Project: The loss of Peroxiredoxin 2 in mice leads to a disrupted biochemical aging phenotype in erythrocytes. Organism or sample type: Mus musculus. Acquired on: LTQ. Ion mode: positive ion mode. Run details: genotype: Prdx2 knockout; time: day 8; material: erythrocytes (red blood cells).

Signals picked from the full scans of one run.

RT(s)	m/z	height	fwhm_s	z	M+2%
327	593.6	1.2e4	2	-	-
327	538.4	1.2e4	3	-	-
327	519.6	6.8e4	3	-	-
327	754.4	6.6e4	2	1	-
327	800.7	4.6e4	7	1	-
327	683.5	3.9e4	2	1	-
327	638.3	3.2e4	3	-	-
327	771.9	3.1e4	4	-	-
327	487.3	2.8e4	2	-	-
327	560.2	2.6e4	2	-	-
327	825.6	2.3e4	5	1	-
327	762.4	1.9e4	9	-	-
327	696.2	1.7e4	5	-	-
327	710.3	1.6e4	3	-	-
327	218.2	1.1e4	3	-	-
328	379.2	6.5e4	3	-	-
328	778.4	5.5e4	3	-	-
328	859.5	4.1e4	3	-	-
328	408.3	4.1e4	4	-	-
328	486.3	4.0e4	2	-	-
328	409.2	3.8e4	7	-	-
328	771.5	3.4e4	6	-	-
328	727.5	3.3e4	2	-	-
328	358.2	2.2e4	3	-	-
328	856.3	2.2e4	3	-	-
328	289.2	1.9e4	7	-	-
328	499.3	1.9e4	3	-	-
328	347.5	1.8e4	3	-	-
328	820.1	1.8e4	3	-	-
328	540.3	1.8e4	6	-	-
328	275.2	1.7e4	5	-	-
328	693.3	1.3e4	4	-	-
328	595.5	6.4e4	2	1	-
328	381.5	4.7e4	2	-	-
328	436.2	4.4e4	5	-	-
328	423.5	3.6e4	4	-	-
328	724.3	2.8e4	7	-	-
328	861.6	2.1e4	2	-	-
328	730.8	1.7e4	6	-	-
328	614.2	1.6e4	3	-	-
